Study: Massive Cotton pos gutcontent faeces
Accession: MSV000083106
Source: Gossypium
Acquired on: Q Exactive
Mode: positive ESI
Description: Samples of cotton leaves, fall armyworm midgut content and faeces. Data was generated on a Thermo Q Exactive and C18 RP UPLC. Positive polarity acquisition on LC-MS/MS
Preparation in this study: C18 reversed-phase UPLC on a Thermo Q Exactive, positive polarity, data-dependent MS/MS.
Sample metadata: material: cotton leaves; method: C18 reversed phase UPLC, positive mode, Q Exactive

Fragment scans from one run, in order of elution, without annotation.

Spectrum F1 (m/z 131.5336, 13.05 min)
(88.0048, 100), (78.9996, 39), (115.9645, 17), (97.0101, 17), (111.0203, 8)

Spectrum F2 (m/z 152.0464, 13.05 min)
(88.0048, 100), (111.0206, 53), (78.9995, 21), (97.0100, 14), (115.9643, 12), (138.9801, 9), (79.0185, 8), (133.9748, 8), (100.0144, 7)

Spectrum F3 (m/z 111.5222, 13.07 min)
(88.0048, 100), (89.0025, 67), (78.9996, 31), (79.9973, 18), (97.0101, 14), (98.0075, 9), (79.0183, 4)

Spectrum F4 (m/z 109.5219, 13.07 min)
(77.9994, 100), (87.0046, 91), (86.0069, 4), (77.0016, 4)

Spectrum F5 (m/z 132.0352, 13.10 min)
(88.0048, 100), (89.0025, 74), (78.9995, 25), (115.9644, 18), (79.9973, 16), (97.0099, 11), (111.0206, 11), (117.9597, 10), (100.0144, 10), (112.0183, 7), (98.0077, 7)

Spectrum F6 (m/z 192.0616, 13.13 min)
(128.0195, 100), (110.0091, 28), (151.0353, 16), (146.0299, 10), (100.0247, 8), (123.9644, 6), (96.9955, 6), (82.0143, 6)

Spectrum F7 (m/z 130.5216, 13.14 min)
(85.0074, 100), (126.9723, 81), (108.0233, 60), (76.0021, 50), (87.0045, 44), (77.9993, 40), (67.9355, 25), (97.0159, 14), (127.9724, 13), (66.9166, 12), (113.9641, 12), (97.0569, 10), (89.9401, 9)

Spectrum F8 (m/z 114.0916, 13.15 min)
(71.0297, 100), (114.0916, 53), (91.0014, 37), (62.0245, 35), (81.9964, 26), (72.9378, 17), (91.0580, 6), (73.0476, 6), (80.0351, 5), (90.9483, 5), (100.0064, 5), (96.0810, 4)

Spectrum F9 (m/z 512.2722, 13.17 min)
(194.9407, 100), (217.9566, 92), (212.9513, 22), (235.9676, 13), (258.9832, 12), (429.4550, 7), (455.3202, 7), (165.9641, 7), (367.7555, 7), (405.3863, 6), (87.0330, 6), (188.0187, 6)

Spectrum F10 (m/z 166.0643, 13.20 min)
(142.9670, 100), (102.0224, 42), (84.0119, 22), (125.0379, 10), (120.0325, 10), (115.9643, 7), (124.9776, 5), (83.9302, 5), (143.0486, 4)

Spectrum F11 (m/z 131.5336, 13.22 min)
(88.0048, 100), (78.9995, 32), (115.9643, 22), (97.0099, 9)

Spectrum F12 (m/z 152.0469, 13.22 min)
(88.0048, 100), (111.0205, 55), (78.9995, 21), (97.0100, 13), (115.9643, 12), (138.9800, 9), (79.0185, 9), (133.9747, 9), (100.0143, 8), (69.9941, 4)

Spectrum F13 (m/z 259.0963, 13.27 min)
(259.0964, 100), (194.9407, 38), (217.9566, 32), (204.1554, 23), (244.0731, 13), (212.9511, 13), (207.8753, 12), (225.8862, 10), (195.1501, 9), (235.8709, 9), (235.8953, 6), (235.9673, 5), (166.9457, 5), (231.0651, 4), (241.0858, 3), (218.1660, 3), (230.8914, 3), (186.1450, 2), (216.1651, 2), (189.8655, 2), (176.9300, 2)

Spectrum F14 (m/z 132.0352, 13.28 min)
(88.0048, 100), (89.0025, 60), (97.0100, 18), (78.9996, 18), (79.9973, 14), (115.9644, 14), (117.9598, 10), (98.0078, 7), (111.0207, 7), (100.0145, 7), (112.0185, 5), (91.0091, 4)

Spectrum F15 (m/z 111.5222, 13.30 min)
(88.0048, 100), (89.0025, 71), (78.9995, 25), (79.9973, 14), (97.0102, 9), (98.0079, 8)

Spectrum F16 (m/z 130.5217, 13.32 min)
(85.0074, 100), (108.0235, 62), (126.9724, 62), (76.0022, 39), (87.0046, 34), (77.9993, 29), (67.9355, 20), (93.0374, 10), (85.9459, 10), (106.0720, 9), (101.0773, 8)

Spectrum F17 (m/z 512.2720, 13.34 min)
(194.9408, 100), (217.9567, 85), (212.9513, 24), (235.9666, 13), (258.9834, 8), (166.9461, 7), (219.9854, 7), (176.9306, 6), (415.1965, 6), (245.0124, 5), (177.1287, 5), (65.0457, 5), (185.1931, 4), (227.8107, 4), (273.9964, 4), (50.9048, 4), (135.1807, 4)

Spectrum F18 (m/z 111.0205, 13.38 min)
(88.0048, 100), (78.9995, 24), (97.0101, 11), (87.0045, 4)

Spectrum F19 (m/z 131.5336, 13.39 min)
(88.0048, 100), (78.9996, 26), (115.9643, 22), (97.0100, 9), (91.0090, 5), (79.0184, 5)

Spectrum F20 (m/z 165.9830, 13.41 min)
(142.9669, 100), (102.0223, 41), (84.0118, 21), (165.9824, 16), (120.0327, 13), (115.9644, 10), (125.0380, 9), (124.9566, 7), (130.9920, 5)

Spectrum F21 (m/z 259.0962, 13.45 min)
(259.0963, 100), (194.9407, 48), (217.9566, 40), (204.1555, 26), (212.9511, 17), (207.8757, 15), (244.0730, 14), (195.1503, 14), (235.8704, 13), (225.8864, 8), (218.1664, 7), (166.9460, 7), (235.8952, 6), (235.9673, 5), (227.1716, 4), (231.0653, 4), (186.1452, 4), (241.0859, 3), (176.9305, 3), (213.0907, 3), (230.8905, 2)

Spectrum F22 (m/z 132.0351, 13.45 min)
(88.0048, 100), (89.0025, 74), (115.9644, 18), (78.9996, 17), (97.0100, 15), (117.9598, 12), (98.0077, 12), (79.9972, 11), (112.0181, 8), (100.0143, 7)

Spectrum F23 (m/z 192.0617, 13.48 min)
(128.0195, 100), (110.0090, 35), (151.0353, 23), (146.0299, 12), (96.9956, 9), (100.0247, 8), (123.9646, 6), (72.0451, 6), (82.0143, 5), (78.9852, 4)

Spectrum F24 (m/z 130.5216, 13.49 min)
(85.0074, 100), (108.0233, 57), (126.9723, 55), (76.0021, 27), (87.0045, 24), (77.9993, 19), (85.9458, 17), (88.0398, 12), (89.9403, 12), (88.0102, 12), (128.9515, 11), (97.0151, 9), (97.1238, 8), (111.0157, 8)

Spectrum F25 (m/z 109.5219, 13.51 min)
(77.9994, 100), (87.0046, 90)

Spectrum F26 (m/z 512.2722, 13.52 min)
(217.9565, 100), (194.9407, 75), (212.9510, 30), (166.9457, 14), (235.9669, 11), (176.9297, 8), (223.0147, 7), (144.8111, 5), (333.3531, 5), (70.9230, 5)

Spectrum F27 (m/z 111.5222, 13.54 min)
(88.0048, 100), (89.0025, 76), (78.9996, 28), (79.9973, 22), (97.0100, 11), (98.0077, 8)

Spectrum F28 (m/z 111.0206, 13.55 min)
(88.0048, 100), (78.9996, 29), (97.0102, 10), (77.9994, 6)

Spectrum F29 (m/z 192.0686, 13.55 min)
(128.0195, 100), (110.0091, 34), (192.0689, 25), (151.0353, 16), (146.0300, 9), (82.0144, 8), (100.0249, 7), (96.9956, 6), (72.0451, 5)

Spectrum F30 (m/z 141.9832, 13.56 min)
(118.9676, 100), (141.9834, 18), (100.9571, 10), (59.9308, 9)

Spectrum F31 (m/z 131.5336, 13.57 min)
(88.0048, 100), (78.9996, 26), (115.9643, 18), (97.0101, 8), (111.0208, 7)

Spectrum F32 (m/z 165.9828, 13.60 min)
(142.9670, 100), (102.0224, 37), (84.0119, 17), (165.9832, 16), (120.0327, 9), (125.0381, 7), (115.9644, 6), (124.9567, 5), (124.9777, 5)

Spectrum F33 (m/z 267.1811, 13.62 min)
(194.1338, 100), (203.1390, 84), (185.1286, 25), (212.1443, 10), (220.9061, 9), (226.1552, 9), (202.8956, 6)

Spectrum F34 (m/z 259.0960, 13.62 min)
(259.0965, 100), (194.9407, 46), (217.9565, 38), (204.1556, 28), (212.9508, 15), (195.1503, 15), (244.0730, 13), (218.1662, 10), (166.9457, 9), (207.8755, 9), (235.8707, 8), (225.8857, 7), (235.8952, 7), (235.9675, 6), (227.1716, 5), (241.0857, 4), (186.1446, 4), (230.8913, 3), (207.1595, 3), (231.0653, 3), (216.1640, 3), (218.0570, 2)

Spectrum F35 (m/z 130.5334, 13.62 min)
(85.0074, 100), (108.0232, 92), (126.9722, 76), (77.9994, 29), (76.0023, 25), (87.0046, 25), (127.9723, 13), (97.0155, 12), (113.9639, 12), (67.9356, 11), (53.0076, 8)

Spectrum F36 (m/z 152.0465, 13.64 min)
(88.0047, 100), (111.0205, 62), (78.9995, 23), (115.9643, 13), (97.0100, 13), (133.9747, 9), (138.9800, 9), (100.0143, 8), (79.0184, 7), (69.9941, 4)

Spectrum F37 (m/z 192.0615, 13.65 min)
(128.0195, 100), (110.0090, 33), (151.0352, 17), (146.0299, 14), (96.9956, 9), (100.0247, 8), (82.0144, 7), (118.9843, 6), (123.9645, 6), (72.0451, 6)

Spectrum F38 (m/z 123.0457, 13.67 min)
(79.0185, 100), (70.0132, 85), (56.9655, 31), (61.0080, 14), (88.0236, 14), (100.0248, 11), (82.0144, 10), (108.9265, 5), (52.8941, 5)

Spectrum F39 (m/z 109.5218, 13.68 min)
(77.9994, 100), (87.0046, 91)

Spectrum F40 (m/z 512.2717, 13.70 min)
(194.9406, 100), (217.9566, 78), (212.9515, 25), (258.9833, 12), (235.9669, 12), (166.9457, 6), (212.9613, 6), (229.0235, 6), (440.4126, 6), (75.1076, 5), (244.0344, 5), (339.8339, 5), (467.5037, 5), (333.3184, 5), (253.7685, 4), (234.0011, 4), (66.0074, 4)

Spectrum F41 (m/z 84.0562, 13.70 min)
(84.0561, 100), (56.0502, 90)

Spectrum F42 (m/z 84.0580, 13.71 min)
(84.0562, 100), (56.0502, 84), (80.0209, 8), (73.0516, 6)

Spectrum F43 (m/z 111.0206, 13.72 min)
(88.0048, 100), (78.9996, 24), (97.0099, 10)

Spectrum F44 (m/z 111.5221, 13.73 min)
(88.0048, 100), (89.0025, 87), (78.9995, 28), (79.9973, 16), (98.0076, 9), (97.0100, 8)

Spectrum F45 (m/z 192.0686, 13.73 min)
(128.0195, 100), (192.0687, 32), (110.0091, 30), (151.0354, 19), (146.0298, 10), (82.0144, 7), (96.9956, 7), (123.9645, 6), (100.0248, 6), (72.0450, 4)

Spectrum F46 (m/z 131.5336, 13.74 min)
(88.0048, 100), (78.9995, 26), (115.9645, 15), (111.0206, 7), (97.0100, 5)

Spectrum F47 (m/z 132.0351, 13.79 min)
(88.0048, 100), (89.0025, 73), (78.9995, 17), (97.0100, 14), (115.9643, 14), (79.9971, 13), (112.0183, 11), (111.0205, 8), (117.9598, 8), (100.0144, 5), (98.0075, 5)

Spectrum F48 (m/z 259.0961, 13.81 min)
(259.0965, 100), (194.9407, 61), (217.9567, 56), (204.1555, 36), (195.1503, 25), (212.9512, 17), (244.0729, 16), (218.1663, 9), (166.9460, 9), (235.8710, 9), (235.8957, 9), (207.8757, 9), (225.8865, 7), (186.1453, 7), (235.9674, 7), (241.0855, 6), (176.9298, 5), (92.0258, 4), (227.1718, 4), (231.0658, 4), (216.1646, 4), (217.0852, 3)

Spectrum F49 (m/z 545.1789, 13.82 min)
(545.1785, 100), (501.1890, 36), (215.8485, 17), (527.1702, 11), (483.1767, 8), (215.8615, 6), (272.2146, 6), (119.0151, 5), (499.5776, 5), (194.7714, 5), (267.2287, 5), (109.0383, 5), (192.8300, 5), (56.9026, 4)

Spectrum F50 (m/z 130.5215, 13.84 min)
(108.0233, 100), (85.0074, 98), (126.9722, 82), (76.0021, 43), (87.0045, 38), (77.9994, 35), (88.0102, 25), (67.9355, 22), (75.0266, 14), (108.9615, 14), (113.9642, 13), (108.0267, 13), (60.9777, 12), (91.9300, 12)

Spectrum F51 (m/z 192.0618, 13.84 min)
(128.0194, 100), (110.0090, 34), (151.0352, 20), (146.0297, 14), (96.9956, 9), (82.0145, 7), (100.0249, 6), (123.9646, 6), (72.0449, 5)

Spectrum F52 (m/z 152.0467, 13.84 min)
(88.0047, 100), (111.0205, 56), (78.9995, 24), (115.9643, 13), (97.0100, 13), (138.9800, 8), (133.9746, 8), (100.0143, 7), (79.0184, 7)

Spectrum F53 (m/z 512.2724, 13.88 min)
(194.9408, 100), (217.9566, 93), (212.9515, 31), (166.9456, 15), (216.0418, 15), (235.9670, 15), (219.9851, 12), (258.9832, 12), (176.9301, 7), (194.7726, 7), (463.3211, 6), (236.1094, 6), (453.0085, 6), (506.0006, 5), (302.1667, 5), (258.8575, 5), (250.0378, 5), (69.9494, 5), (133.8349, 5), (127.8869, 4)

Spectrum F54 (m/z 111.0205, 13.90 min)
(88.0048, 100), (78.9996, 25), (97.0100, 11)

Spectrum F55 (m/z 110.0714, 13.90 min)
(77.9994, 100), (87.0046, 99)

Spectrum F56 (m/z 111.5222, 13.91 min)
(88.0048, 100), (89.0025, 71), (78.9995, 27), (79.9973, 17), (97.0099, 9), (98.0077, 9)

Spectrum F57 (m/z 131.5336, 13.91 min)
(88.0048, 100), (78.9996, 29), (115.9643, 17), (97.0100, 12), (111.0206, 7)

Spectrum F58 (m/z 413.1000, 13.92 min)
(390.0848, 100), (357.0372, 78), (370.0583, 68), (347.0421, 58), (331.0468, 52), (372.0742, 50), (339.0731, 48), (344.0788, 40), (321.0628, 40), (335.0419, 39), (362.0894, 37), (363.0374, 34), (323.0424, 28), (317.0311, 26), (367.0692, 23), (413.1013, 23), (305.0322, 21), (349.0587, 18), (319.0475, 16), (331.0108, 16), (365.0536, 14), (316.0242, 12)

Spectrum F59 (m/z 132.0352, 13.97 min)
(88.0048, 100), (89.0025, 60), (115.9644, 19), (78.9995, 18), (97.0102, 13), (79.9973, 12), (117.9597, 10), (112.0182, 8), (98.0078, 7), (100.0143, 6), (111.0206, 6), (91.0091, 5)

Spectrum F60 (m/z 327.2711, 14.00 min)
(95.0164, 100), (327.2710, 94), (77.0059, 70), (295.0912, 19), (118.0322, 10), (69.0706, 9), (262.8959, 8), (281.0862, 6), (199.1348, 5), (112.0898, 5)
